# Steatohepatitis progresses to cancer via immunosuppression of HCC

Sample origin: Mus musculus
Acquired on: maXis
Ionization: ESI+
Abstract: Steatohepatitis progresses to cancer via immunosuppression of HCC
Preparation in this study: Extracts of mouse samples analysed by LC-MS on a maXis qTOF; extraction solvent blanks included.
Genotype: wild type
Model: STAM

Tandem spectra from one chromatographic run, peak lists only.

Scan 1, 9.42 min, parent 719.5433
strong (>30%): 377.2644
medium (5-30%): 337.2011 365.2694 368.2597 374.2585 374.7626 378.2712 545.4022 545.8979 551.9020
weak (<5%): 184.0701 366.2672 367.2632 368.7651 393.2334 539.9134 546.8875 717.4678

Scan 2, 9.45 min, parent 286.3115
strong (>30%): 286.3089
medium (5-30%): 97.1048 133.0673 136.9339 162.0517 222.1305 243.1230 284.3362

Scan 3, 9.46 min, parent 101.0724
strong (>30%): 101.0734
medium (5-30%): 79.0180 99.5315

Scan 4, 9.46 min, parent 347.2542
strong (>30%): 347.2534
medium (5-30%): 97.1081 118.0002 139.8923 234.1159 235.1007 256.2570 272.2563 277.1795 287.2797 288.0140 299.9584 301.6878 324.2032 331.2960 336.1780 345.0919 345.2412

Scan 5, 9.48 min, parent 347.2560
strong (>30%): 347.2530
medium (5-30%): 81.0713 95.0865 103.0794 112.0307 137.1303 146.0662 181.1266 202.0909 223.0323 223.0601 231.1435 239.2314 313.2101 324.2590 330.1323 331.2188 345.2370

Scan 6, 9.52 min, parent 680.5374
strong (>30%): 353.2662
medium (5-30%): 231.1438 350.2581 350.7589 354.2699 515.3969 515.8995

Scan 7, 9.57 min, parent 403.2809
strong (>30%): 403.2805
medium (5-30%): 236.1417 240.2721 241.2690 298.2671 401.2830
weak (<5%): 126.0314 171.1361 245.1242 281.2184 299.2785 318.1257 350.2594 353.3245 384.2473 394.2299 401.0712 401.1682

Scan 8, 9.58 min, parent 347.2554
strong (>30%): 112.0288 223.0493 231.1430 313.2025 331.2142 347.2556
medium (5-30%): 81.0728 85.1040 93.0251 98.1132 149.0115 239.2354 295.1981 313.2693 314.2705 331.2916 332.2213 333.1923

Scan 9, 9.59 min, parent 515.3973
strong (>30%): 350.2579 350.7607
medium (5-30%): 112.0288 142.0266 149.0154 223.0502 231.1434 331.2148 351.2578 387.2429 512.3862 513.3495
weak (<5%): 131.0022 350.1896 353.2634 405.2536

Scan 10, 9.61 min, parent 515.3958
strong (>30%): 350.2591 350.7601
medium (5-30%): 112.0290 142.0273 223.0494 231.1440 313.2044 331.2122 513.3516 515.3928
weak (<5%): 131.0020 149.0105 351.2582 387.2453

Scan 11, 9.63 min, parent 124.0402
strong (>30%): 124.0399 124.0869
medium (5-30%): 123.0927

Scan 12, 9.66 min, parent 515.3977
strong (>30%): 350.2574 350.7608
medium (5-30%): 223.0477 231.1420 313.2039 331.2160 351.2625 387.2435 515.3979
weak (<5%): 112.0292 240.1491 295.1911 359.2658 513.3594

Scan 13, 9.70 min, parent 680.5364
strong (>30%): 353.2658
medium (5-30%): 350.2577 350.7603 354.2691 515.3973 515.8991

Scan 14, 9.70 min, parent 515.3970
strong (>30%): 350.2578 350.7598
medium (5-30%): 223.0495 231.1430 313.2052 331.2152 351.2629 387.2406 515.3979
weak (<5%): 112.0281 131.0034 149.0124 240.1488 314.2102 359.2617 370.7737 405.2516 513.3534

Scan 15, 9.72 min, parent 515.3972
strong (>30%): 350.2579 350.7589
medium (5-30%): 223.0504 231.1432 313.2036 331.2157 351.2603 387.2418 405.2544 513.3584 515.3956
weak (<5%): 112.0307 131.0024 142.0249 149.0148 240.1486 295.1938 359.2617

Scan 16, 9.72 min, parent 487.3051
strong (>30%): 197.0807 485.3282 487.3003
medium (5-30%): 81.0733 121.1033 136.0560 169.1225 181.0895 189.0892 198.0883 201.1628 203.1085 237.1137 277.1986 285.1439 331.1914 469.3042 484.3309

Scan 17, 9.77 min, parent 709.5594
strong (>30%): 353.2663 379.2819
medium (5-30%): 354.2694 363.2664 380.2851 528.4050
weak (<5%): 363.7667 528.9092 541.4153 541.9165

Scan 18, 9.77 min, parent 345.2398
strong (>30%): 345.2392
medium (5-30%): 239.2346 313.2720
weak (<5%): 85.0976 89.0636 95.0869 123.1155 132.1062 147.0756 163.0749 175.1100 175.1571 181.1629 263.2888 279.2282 327.2958 331.2906 343.3432

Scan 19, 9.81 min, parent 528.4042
strong (>30%): 350.2587 363.2658 363.7706
medium (5-30%): 223.0491 231.1421 244.1484 313.2057 331.2148 339.2151 341.3091 350.7591 364.2682 365.2696 376.2811 387.2429 528.4037
weak (<5%): 295.1945 332.2193

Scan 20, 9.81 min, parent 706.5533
strong (>30%): 353.2661 379.2816
medium (5-30%): 184.0735 354.2705 363.2671 363.7674 380.2843 541.4136
weak (<5%): 376.2742 528.4042 528.9086 541.9141

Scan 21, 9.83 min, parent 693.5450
strong (>30%): 350.2570 350.7606 363.2661 363.7664 515.3983 515.8990 528.4054 528.9086
medium (5-30%): 223.0487 231.1446 244.1553 295.1877 313.2073 331.2153 339.2225 351.2636 364.2703 529.4047

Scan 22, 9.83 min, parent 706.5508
strong (>30%): 353.2662 379.2821
medium (5-30%): 184.0732 354.2699 363.2666 363.7685 380.2846 541.4144
weak (<5%): 223.0499 376.2730 528.4074 528.9070 541.9189

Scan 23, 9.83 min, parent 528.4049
strong (>30%): 231.1441 363.2647 363.7682 528.4102
medium (5-30%): 112.0297 131.0011 239.2386 240.1502 313.2079 331.2137 339.2233 350.2560 350.7602 357.2222 361.2499 364.2672 525.3547 526.3206

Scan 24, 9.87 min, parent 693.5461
strong (>30%): 350.2577 363.2676 363.7659 528.4038 528.9079
medium (5-30%): 135.1191 223.0513 331.2148 339.2165 350.7602 357.2322 364.2695 515.3975 515.9009 529.4075 690.5004 691.4183 691.5290

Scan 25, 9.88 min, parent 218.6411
strong (>30%): 149.0123 207.1312 216.1324
medium (5-30%): 80.9486 81.0713 83.0906 93.0718 95.0874 97.1031 107.0866 131.0037 150.0211 167.0262 190.0372 198.1232 208.1337 211.2246 217.1008

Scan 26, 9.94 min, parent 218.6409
strong (>30%): 131.0029 149.0136 167.0227 207.1344
medium (5-30%): 81.0678 83.0884 86.9769 100.9914 119.0032 125.1353 127.1096 135.1198 137.0124 198.1304 209.1266 216.1026 216.1405 217.1060

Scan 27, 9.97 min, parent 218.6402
strong (>30%): 131.0021 149.0137 207.1324
medium (5-30%): 81.0698 82.9811 95.0880 123.1138 125.1293 135.1203 150.0157 167.0235 185.0364 198.1332 199.0708 208.1008 208.1290 216.1391 217.0995

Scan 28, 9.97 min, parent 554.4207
strong (>30%): 376.2727 376.7755
medium (5-30%): 207.1316 223.0489 244.1517 339.2182 340.2256 357.2331 554.4197
weak (<5%): 149.0119 265.2492 321.2091 377.2767

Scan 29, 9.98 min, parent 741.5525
strong (>30%): 379.2789 380.2840 381.2882
medium (5-30%): 265.2525 355.1899 357.2980 382.2917 385.2593 385.7613 386.2583 411.2170 413.2155 415.2165 562.4119 562.9096 563.4077 563.9089 564.4047

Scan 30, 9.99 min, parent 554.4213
strong (>30%): 376.2738 376.7771
medium (5-30%): 244.1491 321.2104 339.2189 357.2290 377.2753 554.4194
weak (<5%): 131.0038 207.1334 322.2138 396.2492 413.2646

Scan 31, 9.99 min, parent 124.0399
strong (>30%): 124.0395 124.0876
medium (5-30%): 123.0550 123.0912

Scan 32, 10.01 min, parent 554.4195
strong (>30%): 376.2741 376.7755
medium (5-30%): 244.1476 339.2201 340.2258 357.2308 377.2798 377.7871 554.4196
weak (<5%): 130.9986 321.2104

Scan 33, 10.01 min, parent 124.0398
strong (>30%): 124.0414 124.0886
medium (5-30%): 123.0541 123.0842

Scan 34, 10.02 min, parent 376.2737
strong (>30%): 265.2532 339.2213 376.2750
medium (5-30%): 83.0878 97.1026 112.0304 121.1011 131.0035 149.0155 149.1340 247.2431 266.2542 321.2119 339.2880 340.2228 340.2940 357.2332 357.2984

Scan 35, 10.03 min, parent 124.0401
strong (>30%): 124.0397
medium (5-30%): 122.0814
weak (<5%): 83.0643 84.0471 84.9624

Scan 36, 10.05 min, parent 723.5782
strong (>30%): 379.2816
medium (5-30%): 367.2797 368.2832 370.2744 376.2748 376.7743 380.2844 548.4191 554.4174
weak (<5%): 548.9244 554.9233 721.4595

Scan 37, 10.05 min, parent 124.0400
strong (>30%): 124.0398
weak (<5%): 84.9618 107.8753

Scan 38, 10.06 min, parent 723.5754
strong (>30%): 367.2789 379.2828 380.2870
medium (5-30%): 368.2861 376.2754 376.7765 542.9259 549.4160 554.4294
weak (<5%): 157.1024 184.0714 339.2202 370.7744 546.4392 548.9258

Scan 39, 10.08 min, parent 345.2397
strong (>30%): 345.2385
weak (<5%): 81.0728 84.0913 95.0903 109.1014 135.1170 139.1095 175.1456 213.1842 239.1954 253.2505 263.1195 271.2592 298.2573 325.1166 327.2884 328.2886 343.3185

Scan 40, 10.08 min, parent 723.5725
strong (>30%): 379.2809
medium (5-30%): 184.0733 367.2808 368.2857 370.2759 376.2741 376.7741 380.2872 548.4170
weak (<5%): 373.2780 548.9216 549.9316 554.4157 721.4757

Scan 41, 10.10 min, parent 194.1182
strong (>30%): 194.1160
medium (5-30%): 125.9654 135.0464 176.0685
weak (<5%): 154.1375

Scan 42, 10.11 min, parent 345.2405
strong (>30%): 345.2386
weak (<5%): 81.0712 123.1195 149.0140 163.0811 181.0639 195.1791 197.0807 197.1993 225.1803 229.0066 245.1051 253.2565 254.2392 263.0068 309.2487 321.1133 341.2072

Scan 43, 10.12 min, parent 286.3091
strong (>30%): 286.3067
medium (5-30%): 109.0951 124.0880 213.0772 221.1262 229.8958 238.0997 280.9440 284.2888 284.3479
weak (<5%): 174.9597

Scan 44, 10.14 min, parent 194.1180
strong (>30%): 194.1154
medium (5-30%): 89.0618 107.0483 110.9868 120.0868 135.0442 137.0717

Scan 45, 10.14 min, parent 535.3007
strong (>30%): 535.3038
medium (5-30%): 119.0842 132.1066 142.0280 165.0892 229.1996 397.3805 497.2803 532.3663 533.3890
weak (<5%): 132.0217 212.0796 321.2200 337.1994 340.1533 404.4828 447.0175 489.3909

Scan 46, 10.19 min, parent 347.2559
strong (>30%): 345.2432 347.2533
medium (5-30%): 253.2521
weak (<5%): 83.0864 85.9635 95.0891 104.0810 120.0861 149.0113 175.1467 216.1100 271.2426 297.1517 298.1459 303.1908 318.9176 327.2829 328.2962

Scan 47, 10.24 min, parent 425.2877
strong (>30%): 425.2878
medium (5-30%): 165.0925
weak (<5%): 119.0892 132.0844 177.0935 177.1261 179.1084 185.9968 188.1656 191.1144 193.1142 219.1321 238.8722 341.2784 358.2875 371.2896 387.3469 422.7565

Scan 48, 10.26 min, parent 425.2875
strong (>30%): 425.2867
medium (5-30%): 165.0916 205.1236
weak (<5%): 107.0855 120.0732 136.0857 145.0941 159.1155 161.0951 177.1311 181.0110 215.1755 220.9398 231.1326 247.1518 275.1877 292.8203 373.1740

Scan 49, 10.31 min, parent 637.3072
strong (>30%): 581.2436 637.3050
medium (5-30%): 337.0228 393.0857 525.1843 582.2477
weak (<5%): 147.1184 190.1625 239.0471 260.9952 394.0902 469.1175 526.1804 583.2551 634.4502 635.4217 635.4635 635.5004

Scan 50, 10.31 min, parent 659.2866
strong (>30%): 659.2880
weak (<5%): 99.1249 140.0705 141.0787 209.0301 217.1094 298.2114 413.7925 462.2910 478.2927 503.3237 583.2553 638.4420 639.3115 656.4496 656.5092 657.4708 657.5350

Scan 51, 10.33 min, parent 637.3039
strong (>30%): 581.2456 637.3051
medium (5-30%): 337.0241 393.0836 525.1785 582.2476
weak (<5%): 133.1036 147.1166 239.0486 405.2111 469.1168 581.1156 583.2468 634.4067 634.4617 635.3417 635.4474 635.5085

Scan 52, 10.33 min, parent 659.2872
strong (>30%): 659.2877
medium (5-30%): 657.4592 657.5444
weak (<5%): 187.1296 211.1448 217.1137 261.1476 285.1280 294.1935 317.2029 371.2457 439.7854 573.6100 622.5260 638.3924 639.3204 655.4643 656.4639

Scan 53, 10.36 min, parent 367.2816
strong (>30%): 367.2838
medium (5-30%): 86.0945 132.1049 169.1575 365.1384
weak (<5%): 156.1731 161.1214 169.1203 198.0338 206.9963 225.1212 234.1454 241.0493 243.1114 285.8169 319.1991 349.1809 365.1990

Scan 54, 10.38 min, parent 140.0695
strong (>30%): 140.0683
medium (5-30%): 111.0953 131.9739

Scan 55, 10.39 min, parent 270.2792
strong (>30%): 270.2759
medium (5-30%): 148.0849 244.0511 268.2619

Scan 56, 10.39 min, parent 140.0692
strong (>30%): 140.0692
medium (5-30%): 96.0791 98.0217 116.9713

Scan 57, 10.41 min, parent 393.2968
strong (>30%): 391.2765 393.3017
medium (5-30%): 110.1046 113.9522 116.9739 166.0859 227.2041 255.1266 273.0977 331.1753 363.2137 364.2176 367.1969 368.1880 372.2012 372.2634 373.7643 390.3120

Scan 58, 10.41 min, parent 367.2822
strong (>30%): 365.3010 367.2824
medium (5-30%): 86.0970 132.0940 132.9965 133.1066 142.9806 163.1177 193.1673 309.1349 319.1957 327.1913 339.2203 351.2393 352.2394 364.1830 365.1682 365.1940

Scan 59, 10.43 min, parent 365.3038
strong (>30%): 365.3014
medium (5-30%): 86.0952 126.0556 152.1571 161.0048 166.9816 167.0543 177.1362 185.0107 193.1283 212.0312 220.8831 239.1065 279.2253 314.8925 318.1870 363.1871 363.2816

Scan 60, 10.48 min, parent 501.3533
strong (>30%): 483.3435 484.3482 499.3466 501.3556
medium (5-30%): 141.0744 142.9319 153.1318 154.1354 175.0670 193.0837 203.0746 213.0429 219.0566 457.3627 465.3759 498.3199 499.2873 499.3885

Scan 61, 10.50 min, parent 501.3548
strong (>30%): 140.0688 483.3517 499.3450 501.3514
medium (5-30%): 166.9878 175.0732 219.0613 244.1097 300.2238 305.2813 341.2583 347.1806 354.1910 457.3630 461.2654 482.3344 484.3395 498.3443

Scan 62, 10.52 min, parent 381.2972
strong (>30%): 381.2961
medium (5-30%): 185.0081 339.1804 357.1956 359.1861 371.3284 379.2838
weak (<5%): 123.0461 140.9954 181.0537 186.0247 193.0272 199.0253 209.1726 218.9057 267.2607 335.1544 378.7915

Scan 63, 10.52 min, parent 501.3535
strong (>30%): 140.0682 481.3213 483.3494 499.3406 501.3543
medium (5-30%): 81.0797 219.0627 318.2949 406.7249 416.5102 439.3235 457.3637 457.4009 463.2388 468.3591 482.3224 498.2851 498.3678

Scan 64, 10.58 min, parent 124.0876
strong (>30%): 124.0884
medium (5-30%): 84.9591 107.0502

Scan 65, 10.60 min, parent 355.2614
strong (>30%): 355.2583
medium (5-30%): 246.2413 299.2433 318.1442 319.2974 331.2981 353.2689
weak (<5%): 97.1052 135.1146 149.1311 230.0255 256.1187 265.2581 267.2425 295.2236 313.2845 321.3661 353.1698

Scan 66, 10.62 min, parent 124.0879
strong (>30%): 124.0879
weak (<5%): 93.0489 106.0304

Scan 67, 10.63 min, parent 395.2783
strong (>30%): 395.2762
medium (5-30%): 132.1053 331.2577 332.7237 353.3045 378.3433 392.3235 393.2930
weak (<5%): 86.0853 107.0876 169.0035 179.9979 195.1322 239.0716 253.1281 348.2818 350.3425 375.1862

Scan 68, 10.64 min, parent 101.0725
strong (>30%): 101.0715
medium (5-30%): 88.0281 97.0341

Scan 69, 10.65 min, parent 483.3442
strong (>30%): 483.3487
medium (5-30%): 104.1085 195.1122 443.2604 480.5173 481.3554
weak (<5%): 93.9503 98.9838 154.0567 166.0863 272.9925 287.1569 298.2039 310.2297 341.2333 391.2512 418.2596 480.3716

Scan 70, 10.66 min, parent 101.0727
strong (>30%): 101.0723
medium (5-30%): 88.0271 89.0050 98.0101

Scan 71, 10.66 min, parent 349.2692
strong (>30%): 349.2733
medium (5-30%): 121.1072 133.0969 305.2444 347.2596
weak (<5%): 98.0695 137.0993 141.8590 179.1054 207.1735 208.1789 258.1354 294.1134 301.0715 331.2651 344.8815 347.1284 347.1757

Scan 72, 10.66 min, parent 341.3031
strong (>30%): 341.3013
medium (5-30%): 81.0755 83.0784 96.0926 97.1019 114.0035 176.9853 189.0039 267.2604 285.1325 309.0134 322.2083 324.3315 325.3285 326.2789 339.1676 339.2230 339.3256

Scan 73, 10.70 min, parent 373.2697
strong (>30%): 373.2702
medium (5-30%): 95.0892 107.0883 111.1120 167.1362 187.0839 215.0940 268.9826 271.9709 299.0627 299.2554 330.1603 341.3167 353.1440 355.0596 355.2735 356.0606 359.3087

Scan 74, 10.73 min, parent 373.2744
strong (>30%): 373.2696
medium (5-30%): 93.0713 157.0997 177.0207 195.1235 233.1027 259.1697 267.2690 341.3026 359.3088 371.2601
weak (<5%): 83.0891 106.0647 137.0734 285.0058 320.2509 355.0667 356.2557
